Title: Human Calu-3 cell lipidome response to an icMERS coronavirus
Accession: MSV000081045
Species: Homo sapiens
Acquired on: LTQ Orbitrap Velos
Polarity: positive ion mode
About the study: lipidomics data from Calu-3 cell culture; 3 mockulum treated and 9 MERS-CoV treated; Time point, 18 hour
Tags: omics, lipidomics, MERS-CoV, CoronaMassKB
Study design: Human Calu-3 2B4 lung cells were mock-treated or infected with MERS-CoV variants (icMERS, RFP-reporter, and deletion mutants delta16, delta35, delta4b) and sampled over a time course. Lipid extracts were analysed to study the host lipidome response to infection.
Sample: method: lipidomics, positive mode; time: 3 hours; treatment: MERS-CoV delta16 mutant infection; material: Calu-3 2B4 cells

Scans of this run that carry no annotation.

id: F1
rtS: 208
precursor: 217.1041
peak_mz: [83.0465, 111.0976, 129.1056, 133.0889, 134.1000, 139.0241, 142.9384, 155.0555, 156.0345, 157.0957, 159.0276, 171.0234, 172.1740, 172.9993, 175.0564, 189.0823, 198.1383, 199.0289, 200.0208]
int: [24, 82, 71, 123, 21, 32, 26, 641, 48, 83, 26, 27, 127, 765, 204, 139, 21, 999, 113]

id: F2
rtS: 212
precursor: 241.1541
peak_mz: [177.8085, 189.2370, 238.9138, 241.1543]
int: [14, 13, 15, 999]

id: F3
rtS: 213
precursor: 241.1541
peak_mz: [80.9279, 96.9188, 109.0867, 111.1074, 113.0210, 127.0477, 129.1351, 133.1779, 134.0339, 135.0907, 140.0411, 142.9901, 166.8561, 169.1143, 177.9551, 181.1363, 195.1072, 196.1116, 198.1170, 199.1496, 205.1813, 206.1815, 209.2227, 213.2137, 223.2068, 224.1380, 226.2681]
int: [45, 96, 56, 54, 76, 35, 22, 57, 34, 239, 35, 69, 21, 35, 26, 120, 72, 107, 53, 77, 249, 97, 69, 47, 999, 150, 29]

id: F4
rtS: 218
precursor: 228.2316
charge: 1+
peak_mz: [57.0006, 72.0485, 80.9698, 88.0498, 102.0365, 109.0766, 111.9987, 115.9690, 128.0430, 129.0068, 139.9619, 153.8780, 158.1802, 164.9855, 169.2020, 170.0869, 172.1524, 175.2080, 180.1115, 182.1453, 183.1663, 184.0900, 192.1783, 193.1969, 196.1545, 210.0615, 211.1165, 212.2355]
int: [111, 62, 75, 181, 101, 160, 78, 70, 77, 68, 126, 141, 237, 77, 69, 220, 114, 297, 40, 104, 98, 91, 315, 381, 92, 999, 839, 192]

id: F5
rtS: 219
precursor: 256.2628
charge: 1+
peak_mz: [69.0229, 83.0945, 88.1198, 102.0132, 110.0160, 116.0979, 123.1195, 135.1331, 140.1074, 141.1133, 148.1885, 158.0439, 159.1342, 178.1107, 195.1910, 196.1783, 196.9955, 200.1870, 210.1592, 212.0690, 212.9533, 221.1920, 225.2779, 238.0978, 239.2421]
int: [24, 39, 281, 31, 22, 68, 106, 72, 21, 27, 20, 47, 21, 40, 89, 344, 84, 66, 127, 147, 103, 27, 97, 999, 703]

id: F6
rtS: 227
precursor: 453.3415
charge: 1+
peak_mz: [209.1381, 435.3712, 436.3640, 444.4661]
int: [37, 999, 149, 26]

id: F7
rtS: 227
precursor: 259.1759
peak_mz: [133.8387, 140.1422, 230.9829]
int: [684, 999, 705]

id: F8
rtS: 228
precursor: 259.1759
peak_mz: [59.0839, 84.9927, 104.0836, 129.0125, 140.1041, 146.1412, 156.1635, 161.0780, 173.1235, 175.1398, 183.2001, 185.1328, 197.1720, 198.1452, 200.1591, 201.1433, 202.0988, 209.1186, 213.1907, 214.1966, 223.2132, 227.2257, 229.0818, 231.0128, 241.2256, 242.2057, 243.3050]
int: [999, 76, 22, 24, 67, 46, 44, 27, 28, 50, 29, 32, 23, 21, 147, 325, 30, 40, 72, 51, 64, 82, 23, 49, 390, 221, 30]

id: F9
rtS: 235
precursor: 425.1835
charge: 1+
peak_mz: [211.1055, 253.1471, 267.3027, 293.3013, 295.2138, 313.2740, 321.3068, 337.3501, 349.2534, 351.2653, 365.2970, 367.1695, 368.1038, 393.3705, 407.3120, 408.3410, 417.3654]
int: [35, 23, 20, 50, 31, 37, 25, 33, 21, 28, 120, 999, 34, 36, 161, 64, 20]

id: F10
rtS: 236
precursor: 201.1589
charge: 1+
peak_mz: [56.0313, 72.0501, 74.0018, 100.0072, 101.9258, 111.0336, 112.1083, 114.0309, 123.0684, 129.0431, 138.0496, 141.0042, 145.0551, 152.1887, 153.0634, 155.0985, 156.1637, 159.1131, 160.0135, 164.9919, 168.0714, 171.0751, 173.1609, 183.1800, 184.1555]
int: [33, 22, 999, 21, 131, 24, 51, 58, 109, 37, 734, 21, 79, 30, 52, 32, 502, 42, 104, 22, 315, 227, 148, 194, 177]

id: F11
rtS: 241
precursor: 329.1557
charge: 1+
peak_mz: [95.0863, 122.9261, 124.9424, 136.9669, 137.9597, 138.9407, 165.0099, 175.0337, 176.0817, 179.0390, 181.0240, 183.0050, 195.0387, 197.0695, 211.0752, 237.1414, 239.1218, 250.9535, 253.0482, 255.0950, 269.1401, 271.1443, 283.2765, 311.1006, 312.1938]
int: [26, 107, 23, 280, 39, 47, 40, 31, 34, 25, 211, 348, 159, 516, 29, 48, 50, 70, 158, 999, 119, 22, 24, 114, 106]

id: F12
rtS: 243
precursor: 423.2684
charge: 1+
peak_mz: [210.0981, 258.2439, 282.9364, 293.1666, 294.1625, 301.1231, 302.1929, 317.1653, 322.1685, 329.3109, 338.1081, 339.1377, 342.2159, 347.2516, 349.1732, 350.0406, 363.2226, 365.2437, 366.1758, 377.2781, 378.6708, 379.9571, 381.0973, 396.8111, 405.2285, 406.2769, 407.1500, 415.2781]
int: [75, 168, 67, 164, 102, 78, 69, 138, 102, 100, 222, 107, 72, 140, 93, 62, 245, 999, 68, 70, 140, 157, 73, 88, 715, 350, 66, 242]

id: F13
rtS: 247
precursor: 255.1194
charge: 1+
peak_mz: [122.9473, 136.9579, 138.0144, 140.0653, 149.0721, 153.0976, 181.0235, 195.0960, 196.1474, 197.0223, 199.2027, 208.9731, 219.1026, 223.1766, 227.1776, 237.1323, 238.2459]
int: [490, 282, 40, 85, 23, 20, 999, 687, 25, 114, 34, 48, 112, 46, 37, 496, 98]

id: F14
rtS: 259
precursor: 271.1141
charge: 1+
peak_mz: [74.0943, 83.0252, 112.9833, 122.9385, 124.9597, 136.9946, 138.0059, 138.9482, 140.1140, 141.0617, 152.8819, 155.0267, 156.1750, 169.1451, 170.0115, 171.0551, 181.0443, 183.0075, 195.0963, 197.0474, 199.2063, 211.0651, 213.1853, 225.0806, 235.2050, 239.1908, 253.1243, 254.2750]
int: [24, 22, 137, 119, 85, 234, 76, 555, 38, 122, 26, 24, 55, 31, 32, 70, 132, 162, 36, 999, 24, 113, 29, 254, 37, 65, 312, 50]

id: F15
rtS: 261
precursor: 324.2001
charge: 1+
peak_mz: [128.9530]
int: [999]

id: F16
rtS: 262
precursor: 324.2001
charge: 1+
peak_mz: [123.0692, 123.9917, 180.8613, 192.9737, 196.1569, 199.0955, 206.2407, 209.0056, 237.1129, 250.2138, 253.1365, 265.1608, 265.9277, 271.1649, 272.2888, 276.0969, 278.1654, 281.0889, 282.8029, 286.2890, 288.0835, 289.1412, 290.2199, 291.9557, 294.2293, 306.1074, 307.1627, 308.2224]
int: [51, 52, 210, 277, 99, 46, 56, 60, 167, 44, 68, 252, 58, 49, 54, 49, 154, 84, 55, 52, 126, 215, 63, 66, 66, 999, 576, 123]

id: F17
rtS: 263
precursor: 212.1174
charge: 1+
peak_mz: [112.1526, 136.1264, 137.1280, 139.9284, 147.0183, 149.0585, 152.1706, 154.0859, 168.1537, 170.1021, 176.1672, 177.1561, 180.1889, 194.1572, 195.0784]
int: [51, 109, 36, 23, 36, 89, 69, 48, 43, 79, 79, 425, 101, 999, 972]

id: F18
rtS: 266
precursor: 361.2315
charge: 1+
peak_mz: [131.8239, 158.0790, 203.1017, 213.0915, 214.0699, 217.0370, 219.0150, 225.1488, 255.1821, 262.9755, 267.1178, 271.1145, 272.0705, 273.1052, 296.0887, 301.1127, 302.1234, 303.0530, 303.8870, 309.2076, 315.2028, 316.1677, 317.0599, 326.1668, 329.1974, 333.2268, 343.0715, 344.0921]
int: [85, 129, 67, 124, 81, 128, 80, 110, 60, 83, 131, 59, 93, 184, 114, 165, 215, 250, 73, 80, 166, 173, 239, 81, 164, 121, 999, 134]

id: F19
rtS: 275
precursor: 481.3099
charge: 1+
peak_mz: [123.0562, 156.9714, 181.1312, 215.1803, 295.1246, 297.2179, 335.2076, 342.3481, 351.2126, 369.2610, 371.3737, 380.3465, 387.2217, 396.0594, 397.1486, 405.3462, 407.3069, 421.0305, 422.3274, 423.2693, 424.3314, 425.2539, 434.3237, 462.5515, 463.3382, 464.4023, 472.9088, 473.5678]
int: [47, 113, 26, 32, 52, 29, 51, 26, 26, 181, 22, 21, 122, 50, 71, 456, 42, 66, 83, 999, 43, 29, 37, 63, 183, 59, 82, 26]

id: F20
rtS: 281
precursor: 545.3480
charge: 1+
peak_mz: [281.0731, 327.2733, 365.2941, 397.1475, 414.2800, 447.3541, 460.1737, 461.2052, 462.2618, 463.1150, 464.8735, 469.1031, 474.1405, 481.3272, 483.2628, 485.1967, 486.0082, 487.7402, 496.2231, 501.0568, 502.2951, 509.0508, 510.9643, 514.9698, 517.9649, 527.1052, 528.1562, 536.4185]
int: [138, 239, 147, 261, 202, 152, 239, 212, 268, 225, 195, 286, 257, 211, 217, 292, 395, 177, 144, 475, 236, 158, 285, 293, 212, 999, 662, 919]

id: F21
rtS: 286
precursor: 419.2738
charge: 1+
peak_mz: [85.0802, 111.1189, 127.0997, 148.9370, 209.1854, 251.0504, 269.2613, 275.1338, 292.1986, 293.1259, 297.3595, 299.1011, 318.3345, 324.8339, 331.1236, 334.0921, 335.0309, 338.3591, 342.9982, 357.9633, 359.0229, 361.1908, 363.2550, 373.3417, 374.3334, 387.1595, 401.2249, 402.1455]
int: [175, 138, 859, 168, 153, 166, 128, 361, 179, 314, 166, 149, 175, 147, 242, 733, 188, 215, 142, 310, 194, 170, 371, 244, 513, 409, 999, 667]

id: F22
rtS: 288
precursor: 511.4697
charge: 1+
peak_mz: [110.9724, 128.9951, 183.1900, 283.2018, 293.2311, 297.2226, 309.7723, 311.1879, 323.1801, 329.2215, 357.3927, 411.3791, 436.6613, 448.1736, 451.6565, 453.2339, 467.0900, 467.9991, 477.4789, 493.5852, 494.4341, 495.3718, 502.9607]
int: [44, 98, 32, 27, 31, 28, 35, 999, 21, 275, 23, 23, 22, 24, 36, 55, 22, 24, 23, 136, 61, 36, 202]

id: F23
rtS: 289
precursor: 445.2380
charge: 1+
peak_mz: [122.9578, 136.9318, 140.0381, 181.0157, 183.0322, 195.0268, 197.1205, 237.0780, 239.0652, 249.0840, 253.1001, 255.1262, 295.0942, 297.1060, 307.2331, 311.1225, 313.2120, 327.2060, 340.8926, 353.1751, 371.2125, 385.2703, 387.1539, 400.9949, 413.3275, 427.1464, 428.3301, 429.1039]
int: [46, 102, 29, 226, 84, 685, 72, 53, 101, 30, 466, 89, 45, 70, 53, 264, 366, 42, 48, 54, 999, 428, 55, 33, 45, 142, 61, 588]

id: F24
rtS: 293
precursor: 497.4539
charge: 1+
peak_mz: [285.2676, 293.2484, 297.3291, 307.0167, 311.3413, 315.2898, 329.1844, 349.2443, 357.1613, 365.2589, 394.7005, 409.2895, 412.0906, 412.9817, 415.2644, 421.2229, 423.3489, 437.2882, 438.3671, 439.3345, 442.3778, 453.9761, 461.1933, 472.1339, 479.2419, 480.2880, 482.5093, 488.8287]
int: [158, 211, 999, 217, 514, 300, 196, 218, 357, 252, 152, 377, 326, 395, 173, 243, 162, 476, 283, 467, 167, 257, 286, 155, 880, 418, 143, 218]

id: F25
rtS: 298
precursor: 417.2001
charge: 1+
peak_mz: [123.0157, 128.8452, 195.1035, 209.1766, 246.9165, 270.0407, 277.2099, 285.1658, 301.3343, 311.0932, 313.3390, 315.2196, 317.0521, 318.1926, 329.3074, 332.0448, 333.0355, 335.1688, 336.3911, 343.2047, 357.1826, 359.3605, 361.3017, 372.6514, 381.8015, 387.0676, 399.3726, 400.1953]
int: [77, 155, 74, 89, 98, 91, 133, 104, 118, 106, 109, 155, 155, 66, 268, 100, 253, 141, 148, 124, 337, 229, 102, 193, 130, 107, 999, 149]

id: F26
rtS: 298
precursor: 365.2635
peak_mz: [118.9626, 128.9532, 174.1497, 185.0417, 203.0520, 262.1482, 263.2475, 265.7661, 305.7349, 310.8872, 320.1954, 326.9195, 365.2642]
int: [70, 135, 102, 545, 812, 97, 77, 82, 71, 102, 999, 65, 186]

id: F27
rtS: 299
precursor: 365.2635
peak_mz: [109.1168, 123.0382, 174.0865, 185.0784, 185.8707, 203.0814, 219.1246, 225.1069, 251.2075, 259.1326, 269.1238, 277.1681, 289.2520, 291.2343, 292.1695, 303.1790, 305.0840, 307.1803, 319.1537, 320.2046, 321.1635, 329.3159, 330.2807, 333.2376, 335.9926, 337.1014, 347.2597, 348.2149]
int: [73, 38, 88, 119, 31, 196, 61, 75, 58, 56, 42, 89, 42, 103, 146, 62, 386, 125, 115, 999, 55, 65, 42, 43, 40, 47, 708, 162]

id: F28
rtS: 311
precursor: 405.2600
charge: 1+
peak_mz: [231.0709, 275.1534, 279.2748, 287.1366, 303.1241, 304.1738, 320.0475, 320.9532, 322.9807, 328.9284, 342.1094, 343.1476, 345.1482, 347.0844, 348.3687, 349.1762, 350.1834, 359.1859, 360.0975, 361.1147, 362.1458, 369.9574, 373.3083, 377.3385, 383.0404, 387.1151, 388.1840, 396.7077]
int: [69, 50, 60, 162, 90, 999, 165, 49, 63, 55, 58, 74, 69, 223, 122, 148, 49, 113, 568, 102, 50, 153, 71, 57, 54, 710, 424, 80]

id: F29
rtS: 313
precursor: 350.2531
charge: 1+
peak_mz: [137.0355, 196.1063, 210.1161, 216.0704, 224.0989, 229.0847, 235.1891, 237.2881, 250.2929, 264.8972, 266.2554, 268.9313, 276.1361, 278.3145, 287.2218, 288.2952, 290.1203, 291.1657, 292.2872, 304.2783, 305.2086, 306.2870, 314.1811, 318.1854, 322.2993, 332.2816, 333.3320, 334.4151]
int: [94, 80, 97, 54, 141, 47, 99, 75, 158, 45, 64, 70, 58, 85, 64, 101, 166, 115, 531, 78, 82, 66, 116, 89, 46, 999, 369, 71]

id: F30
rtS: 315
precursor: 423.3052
peak_mz: [141.1299, 213.2188, 215.1569, 233.1561, 267.1665, 287.2169, 291.2204, 292.3045, 293.1776, 294.1494, 295.2863, 304.8570, 313.3162, 335.2429, 337.2957, 338.1473, 347.2198, 349.1745, 363.2268, 365.2343, 378.3945, 379.7820, 387.1226, 388.3617, 405.3204, 406.2056, 407.1698, 414.9914]
int: [59, 147, 168, 48, 51, 64, 44, 121, 110, 343, 60, 47, 53, 65, 218, 47, 999, 91, 340, 732, 144, 52, 66, 58, 738, 140, 74, 183]

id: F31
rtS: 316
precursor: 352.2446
peak_mz: [123.0835, 145.1872, 178.1089, 194.2455, 209.1384, 220.1905, 222.2129, 224.2088, 235.2132, 238.2793, 247.2652, 266.2637, 266.8970, 274.2990, 278.2670, 279.3248, 280.2305, 289.2503, 292.2020, 293.2139, 294.2916, 308.1555, 309.1998, 311.2411, 320.3473, 321.3898, 334.2087, 335.1667]
int: [52, 56, 52, 224, 93, 83, 45, 104, 73, 47, 117, 45, 64, 83, 201, 196, 71, 54, 170, 151, 357, 315, 112, 55, 60, 89, 999, 444]

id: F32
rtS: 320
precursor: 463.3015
peak_mz: [157.1367, 171.1247, 205.1340, 215.1422, 228.1591, 259.9528, 269.1776, 297.1275, 323.2607, 363.4036, 369.2109, 371.3728, 377.9650, 381.1162, 387.2636, 389.2006, 400.2788, 404.4174, 405.3444, 417.1527, 418.7788, 420.0214, 421.3650, 428.4922, 444.7229, 445.4220, 446.2117, 454.6681]
int: [97, 277, 127, 130, 83, 105, 85, 137, 109, 145, 175, 104, 101, 164, 113, 83, 80, 143, 545, 86, 168, 193, 118, 126, 315, 999, 836, 246]

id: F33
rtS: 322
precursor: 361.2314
peak_mz: [99.1214, 123.0427, 166.1246, 197.2326, 199.1917, 221.1251, 245.2009, 251.1764, 253.2120, 256.9647, 261.1533, 264.7980, 271.1921, 273.8797, 278.1302, 287.2406, 301.3670, 302.2854, 303.3101, 315.3697, 318.2725, 319.2782, 325.3146, 329.2718, 330.3143, 343.1989, 344.3144, 351.8296]
int: [67, 106, 92, 121, 94, 206, 76, 197, 315, 64, 89, 77, 126, 80, 87, 140, 202, 79, 172, 184, 68, 231, 113, 221, 83, 999, 206, 90]

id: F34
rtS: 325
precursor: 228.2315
peak_mz: [109.1263, 114.1030, 133.1331, 156.1098, 168.0689, 169.1497, 170.1057, 175.1620, 193.1529, 210.1111, 211.1392, 211.8453]
int: [43, 21, 29, 23, 24, 27, 23, 260, 749, 268, 999, 20]

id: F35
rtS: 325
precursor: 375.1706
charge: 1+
peak_mz: [128.9531, 263.0461, 270.2429, 319.1085, 375.1715]
int: [45, 408, 27, 999, 574]

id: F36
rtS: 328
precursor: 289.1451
peak_mz: [106.0859, 107.0892, 116.0619, 128.9533, 170.7928, 192.1419, 207.0778, 214.2743, 224.9656, 227.2006, 228.2036, 231.0923, 243.2083, 261.0653, 271.1657, 271.8437]
int: [999, 288, 99, 215, 94, 94, 142, 110, 103, 408, 357, 200, 101, 87, 284, 92]

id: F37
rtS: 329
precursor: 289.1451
peak_mz: [88.1223, 89.1206, 104.9847, 106.0354, 107.0518, 157.1042, 158.1867, 165.1434, 170.0495, 175.2002, 177.1551, 181.1712, 193.0998, 207.1210, 225.1122, 227.2341, 228.2480, 229.0397, 231.1500, 233.1575, 247.0473, 253.1794, 257.1175, 258.2655, 261.2473, 271.1435, 272.1137, 273.1485]
int: [237, 56, 54, 624, 171, 53, 46, 44, 44, 56, 81, 60, 48, 70, 49, 301, 214, 74, 160, 74, 84, 113, 118, 62, 101, 999, 217, 69]

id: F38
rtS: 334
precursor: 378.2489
peak_mz: [128.9536, 166.9057, 181.2181, 196.9676, 207.1337, 213.9056, 245.1030, 268.2978, 292.2012, 332.2336, 360.2274]
int: [54, 29, 26, 26, 25, 28, 31, 27, 461, 47, 999]

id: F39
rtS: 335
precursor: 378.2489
peak_mz: [99.0463, 210.1336, 218.1822, 292.1885, 292.9953, 315.2279, 317.9921, 319.0562, 322.1408, 332.3476, 333.2610, 335.2708, 336.1823, 342.2392, 360.2361, 361.2476]
int: [54, 41, 24, 999, 32, 20, 49, 22, 27, 29, 30, 66, 33, 47, 799, 124]

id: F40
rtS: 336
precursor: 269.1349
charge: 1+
peak_mz: [74.0563, 109.1400, 123.1104, 129.0730, 137.1205, 138.1103, 147.0948, 149.1400, 151.1453, 163.1828, 166.9785, 177.2311, 181.1655, 191.2081, 193.0969, 195.0190, 209.2235, 211.1716, 215.2060, 223.2811, 227.1396, 233.2081, 234.2910, 237.1655, 251.1677, 252.2259, 253.2636, 254.3120]
int: [24, 31, 134, 25, 29, 87, 40, 24, 22, 21, 27, 27, 40, 20, 25, 35, 53, 33, 21, 85, 22, 113, 43, 40, 999, 169, 29, 77]

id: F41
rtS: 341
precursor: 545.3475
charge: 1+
peak_mz: [209.2657, 253.2106, 346.2059, 349.2547, 353.2925, 357.1905, 407.3559, 410.4594, 418.1754, 420.0589, 429.4781, 448.7302, 460.5556, 461.3473, 466.2229, 471.3615, 481.9960, 483.1321, 485.3859, 487.2009, 487.9539, 500.9076, 503.1836, 524.2854, 527.0820, 527.7985, 528.4841, 537.2360]
int: [254, 217, 212, 176, 412, 214, 185, 293, 212, 225, 218, 183, 337, 149, 235, 496, 140, 191, 814, 527, 138, 282, 191, 202, 892, 307, 572, 999]

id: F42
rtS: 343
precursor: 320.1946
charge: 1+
peak_mz: [99.0611, 101.1040, 123.0922, 153.1262, 169.2173, 174.9628, 186.0846, 200.1016, 233.0910, 235.0503, 236.1510, 237.1902, 239.0223, 244.9530, 246.1352, 248.2240, 260.1540, 261.1211, 262.1864, 263.1518, 264.0776, 274.1874, 275.1948, 279.0213, 288.2548, 301.3479, 302.1497, 303.1840]
int: [80, 38, 35, 49, 41, 34, 37, 42, 85, 67, 105, 176, 41, 77, 89, 52, 83, 168, 72, 229, 481, 80, 112, 45, 39, 347, 999, 631]

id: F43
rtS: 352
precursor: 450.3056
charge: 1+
peak_mz: [209.1674, 253.1157, 265.1563, 292.2485, 311.1347, 335.1759, 336.1762, 343.1016, 345.1564, 356.3472, 365.0502, 369.1581, 374.3075, 389.4570, 390.2917, 391.2996, 392.2522, 393.1040, 393.9619, 395.1395, 405.1781, 406.4333, 414.3497, 415.2935, 432.2341, 433.2789, 441.6597, 442.4454]
int: [24, 25, 88, 25, 32, 23, 38, 25, 28, 29, 39, 29, 43, 28, 84, 178, 999, 65, 40, 27, 34, 57, 25, 36, 232, 134, 36, 33]

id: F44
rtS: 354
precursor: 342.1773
peak_mz: [91.1145, 106.1034, 140.0297, 170.0374, 191.1615, 200.0849, 209.0743, 225.1414, 229.2489, 236.0118, 242.0804, 257.0616, 260.1787, 267.1201, 268.2876, 269.3002, 279.2007, 281.2823, 282.1293, 283.0114, 286.1083, 297.2827, 304.1690, 307.2933, 310.1803, 324.2377, 325.1796, 327.2629]
int: [105, 95, 81, 72, 163, 70, 83, 122, 90, 94, 94, 113, 179, 75, 90, 81, 86, 92, 101, 157, 83, 114, 102, 77, 121, 961, 999, 72]

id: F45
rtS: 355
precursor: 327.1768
peak_mz: [90.0216, 98.9838, 121.0657, 123.0416, 125.9418, 137.0573, 163.0722, 164.9201, 174.9917, 177.0882, 179.1033, 181.0822, 184.8882, 195.0986, 197.0793, 211.0937, 217.1166, 221.1144, 233.2127, 235.1300, 239.1227, 239.2044, 250.9964, 253.1408, 266.9875, 269.1150, 295.1506, 327.1779]
int: [15, 396, 17, 84, 16, 54, 20, 70, 166, 280, 21, 37, 37, 85, 27, 30, 28, 109, 15, 110, 33, 14, 20, 322, 23, 22, 61, 999]

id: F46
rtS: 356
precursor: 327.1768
peak_mz: [123.0489, 133.0678, 137.0487, 175.0011, 177.0893, 179.0569, 181.1269, 193.1114, 195.0080, 197.0863, 211.2342, 221.1042, 235.0923, 239.1398, 245.0513, 250.9598, 252.1295, 253.2060, 255.1832, 267.2122, 283.1207, 285.2122, 291.1941, 295.1581, 299.1417, 309.1295, 310.2290, 312.2527]
int: [93, 54, 163, 130, 570, 29, 76, 28, 287, 54, 91, 120, 462, 192, 31, 999, 31, 668, 64, 180, 52, 56, 104, 219, 35, 513, 97, 49]

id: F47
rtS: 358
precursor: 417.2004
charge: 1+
peak_mz: [128.8613, 184.9771, 199.1543, 248.1779, 261.2643, 269.2582, 296.1743, 305.3297, 311.1617, 320.1493, 327.2376, 332.2035, 332.8942, 334.8540, 341.2544, 343.1623, 345.2819, 355.1677, 357.1162, 358.9730, 373.1588, 375.1502, 381.1434, 382.1253, 399.2366, 400.2087, 408.4069, 409.2783]
int: [41, 54, 45, 43, 31, 31, 78, 40, 52, 99, 67, 81, 41, 83, 67, 49, 92, 35, 96, 105, 54, 48, 999, 80, 352, 248, 53, 141]

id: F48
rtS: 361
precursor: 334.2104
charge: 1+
peak_mz: [209.0883, 250.1068, 251.1646, 260.1344, 289.2210, 292.2445, 293.1905, 306.2682, 316.1362, 317.1731]
int: [54, 81, 240, 48, 20, 56, 41, 22, 999, 69]

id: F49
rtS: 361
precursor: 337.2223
peak_mz: [91.0533, 96.8664, 98.9157, 119.8527, 166.0628, 231.0782, 259.0736, 263.1626, 277.1776, 279.2396, 292.2059, 305.2232, 313.8076]
int: [822, 595, 622, 520, 472, 632, 639, 974, 948, 506, 812, 999, 406]

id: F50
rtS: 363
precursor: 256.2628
peak_mz: [109.0600, 127.0149, 136.8809, 140.0937, 140.9519, 154.0253, 156.1747, 166.0444, 169.1468, 171.1241, 183.0655, 192.1853, 193.8909, 195.1354, 196.1562, 197.0749, 208.1143, 210.9707, 212.1457, 213.1822, 214.1059, 218.1651, 220.0962, 221.1574, 224.1664, 226.9480, 238.1728, 239.1192]
int: [37, 69, 71, 43, 37, 66, 95, 48, 50, 37, 79, 90, 134, 56, 270, 151, 36, 58, 122, 48, 60, 36, 49, 50, 123, 52, 999, 722]

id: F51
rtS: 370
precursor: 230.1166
peak_mz: [88.0928, 105.1138, 109.0852, 111.9641, 123.0225, 130.0966, 143.8698, 149.0683, 152.0485, 167.0340, 170.1433, 172.0419, 177.1928, 184.1016, 187.0355, 188.1206, 189.1776, 194.1295, 195.2291, 198.1330, 198.7700, 202.2310, 211.1247, 212.1419, 213.1975, 213.9198, 228.1084]
int: [39, 84, 39, 91, 33, 28, 46, 68, 70, 100, 508, 169, 87, 343, 30, 83, 97, 33, 320, 716, 68, 122, 77, 714, 999, 75, 41]
